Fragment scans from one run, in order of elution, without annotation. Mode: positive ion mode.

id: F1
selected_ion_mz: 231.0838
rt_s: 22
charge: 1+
masses: [63.927, 70.065, 84.960, 87.883, 89.038, 171.112, 172.097, 199.058, 224.794, 231.084]
heights: [4, 12, 5, 4, 4, 6, 12, 6, 5, 100]

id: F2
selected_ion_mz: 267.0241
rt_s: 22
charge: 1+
masses: [83.008, 98.975, 156.833, 161.012, 177.007, 179.022, 234.755, 234.998, 239.044, 249.012, 267.023]
heights: [7, 18, 7, 13, 14, 10, 8, 31, 32, 10, 100]

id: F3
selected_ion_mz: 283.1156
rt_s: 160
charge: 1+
masses: [62.928, 91.867, 170.076, 217.786, 251.090, 260.974, 265.142, 283.115]
heights: [7, 9, 8, 9, 29, 10, 25, 100]

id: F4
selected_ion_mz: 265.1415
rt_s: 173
masses: [56.952, 61.057, 167.013, 177.054, 205.049, 233.044, 265.141]
heights: [4, 4, 6, 7, 9, 20, 100]

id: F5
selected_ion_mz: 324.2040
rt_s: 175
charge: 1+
masses: [136.062, 292.177, 324.203]
heights: [100, 34, 61]

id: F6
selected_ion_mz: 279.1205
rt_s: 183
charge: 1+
masses: [67.055, 70.065, 81.070, 86.097, 95.086, 109.102, 120.081, 124.087, 134.061, 149.023, 188.147, 191.104, 204.045, 279.120]
heights: [9, 5, 12, 4, 8, 4, 5, 4, 3, 10, 3, 9, 5, 100]

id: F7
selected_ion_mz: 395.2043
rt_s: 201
masses: [142.121, 229.051, 233.045, 257.044, 259.060, 273.075, 285.040, 289.036, 289.070, 303.050, 317.065, 321.059, 345.061, 395.204]
heights: [4, 4, 15, 4, 6, 5, 5, 5, 12, 8, 9, 7, 9, 100]

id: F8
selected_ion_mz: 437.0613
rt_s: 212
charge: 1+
masses: [103.926, 111.893, 165.855, 187.894, 373.087, 405.034, 437.061]
heights: [5, 5, 5, 5, 31, 14, 100]

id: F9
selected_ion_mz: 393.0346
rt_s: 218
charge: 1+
masses: [56.967, 81.070, 85.898, 86.097, 88.906, 91.868, 111.937, 122.053, 137.096, 191.077, 265.103, 275.089, 319.152, 393.035]
heights: [4, 7, 5, 6, 5, 7, 4, 5, 5, 4, 7, 9, 6, 100]

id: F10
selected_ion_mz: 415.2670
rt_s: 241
masses: [241.049, 253.008, 259.060, 273.075, 281.002, 285.037, 286.047, 295.018, 313.029, 323.012, 339.044, 341.024, 351.006, 355.040]
heights: [25, 100, 62, 25, 28, 26, 25, 75, 32, 23, 17, 27, 17, 48]

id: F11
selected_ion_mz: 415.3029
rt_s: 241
masses: [241.048, 253.007, 259.060, 273.075, 281.003, 286.047, 295.018, 313.030, 317.066, 323.013, 339.044, 341.024, 355.040, 415.304]
heights: [8, 37, 21, 9, 10, 9, 29, 9, 7, 11, 8, 9, 18, 100]

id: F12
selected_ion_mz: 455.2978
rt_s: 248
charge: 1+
masses: [107.085, 109.101, 198.185, 209.078, 269.172, 411.271, 419.241, 437.250, 455.302]
heights: [2, 3, 2, 4, 3, 2, 6, 56, 100]

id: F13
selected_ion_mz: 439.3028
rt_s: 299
masses: [259.060, 272.989, 294.031, 298.986, 300.984, 335.032, 336.961, 337.026, 340.998, 342.994, 364.956, 378.972, 406.967, 439.303]
heights: [4, 2, 2, 5, 11, 3, 7, 2, 2, 5, 8, 21, 5, 100]

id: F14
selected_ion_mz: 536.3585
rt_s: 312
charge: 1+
masses: [86.097, 104.107, 184.073, 433.292, 449.287, 477.282, 536.356]
heights: [7, 4, 66, 17, 100, 6, 15]

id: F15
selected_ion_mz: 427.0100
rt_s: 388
masses: [69.070, 81.070, 95.085, 104.991, 184.073, 226.021, 268.030, 310.963, 317.016, 319.013, 338.958, 352.974, 353.981, 391.245]
heights: [6, 4, 4, 7, 4, 4, 6, 16, 24, 12, 5, 33, 6, 100]

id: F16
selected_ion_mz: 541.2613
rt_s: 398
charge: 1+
masses: [65.982, 67.055, 82.965, 91.866, 102.130, 164.019, 218.010, 241.103, 283.753, 341.157, 441.209, 481.346, 525.841, 541.260]
heights: [4, 4, 5, 5, 4, 5, 5, 8, 5, 70, 100, 7, 5, 97]

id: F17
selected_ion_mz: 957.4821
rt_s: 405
masses: [86.096, 124.999, 184.073, 185.077]
heights: [15, 5, 100, 16]

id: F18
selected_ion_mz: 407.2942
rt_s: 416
masses: [57.070, 69.070, 81.070, 83.086, 95.085, 107.086, 109.102, 121.101, 161.132, 169.026, 173.096, 209.133, 211.148, 389.284]
heights: [32, 100, 54, 62, 42, 36, 24, 25, 42, 40, 28, 77, 68, 59]

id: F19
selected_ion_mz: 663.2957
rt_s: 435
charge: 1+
masses: [163.034, 263.087, 333.760, 363.139, 463.191, 563.241, 659.420]
heights: [23, 100, 3, 73, 40, 15, 3]

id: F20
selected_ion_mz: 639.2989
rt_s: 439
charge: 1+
masses: [64.940, 107.086, 295.347, 321.131, 341.157, 344.799, 355.714, 421.182, 441.204, 511.205, 539.245, 564.327, 609.566, 639.298]
heights: [5, 6, 6, 15, 14, 5, 5, 10, 6, 5, 17, 5, 6, 100]

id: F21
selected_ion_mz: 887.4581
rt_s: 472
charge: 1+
masses: [86.096, 124.999, 184.073, 185.077, 383.205, 455.222]
heights: [13, 6, 100, 12, 6, 4]

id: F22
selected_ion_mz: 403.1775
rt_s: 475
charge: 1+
masses: [207.099, 277.216, 331.224, 367.201, 403.177]
heights: [3, 3, 100, 24, 34]

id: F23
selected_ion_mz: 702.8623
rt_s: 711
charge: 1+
masses: [90.977, 158.964, 226.951, 294.939, 362.926]
heights: [49, 53, 100, 3, 12]

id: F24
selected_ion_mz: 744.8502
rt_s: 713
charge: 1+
masses: [64.978, 90.977, 91.865, 91.869, 150.182, 187.782, 200.952, 336.927, 383.833, 404.915, 544.617]
heights: [52, 5, 4, 6, 3, 4, 100, 34, 3, 6, 3]

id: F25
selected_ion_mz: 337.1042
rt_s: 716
masses: [64.978, 81.070, 83.085, 200.951, 337.104]
heights: [100, 4, 3, 13, 30]

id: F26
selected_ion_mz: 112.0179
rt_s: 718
masses: [70.942, 88.004, 88.952, 89.002, 98.007, 106.963]
heights: [83, 5, 59, 100, 47, 17]

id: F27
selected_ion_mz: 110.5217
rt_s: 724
masses: [72.937, 77.999, 87.004, 88.004, 90.948, 96.009, 97.009]
heights: [4, 17, 100, 15, 4, 6, 6]

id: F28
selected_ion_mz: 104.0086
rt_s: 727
masses: [60.987, 62.929, 78.997, 97.007, 99.003]
heights: [5, 35, 15, 100, 8]

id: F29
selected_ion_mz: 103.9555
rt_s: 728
masses: [60.987, 62.929, 78.997, 97.008, 99.003]
heights: [5, 33, 14, 100, 7]

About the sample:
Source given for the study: environmental samples
Mass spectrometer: Q Exactive
Study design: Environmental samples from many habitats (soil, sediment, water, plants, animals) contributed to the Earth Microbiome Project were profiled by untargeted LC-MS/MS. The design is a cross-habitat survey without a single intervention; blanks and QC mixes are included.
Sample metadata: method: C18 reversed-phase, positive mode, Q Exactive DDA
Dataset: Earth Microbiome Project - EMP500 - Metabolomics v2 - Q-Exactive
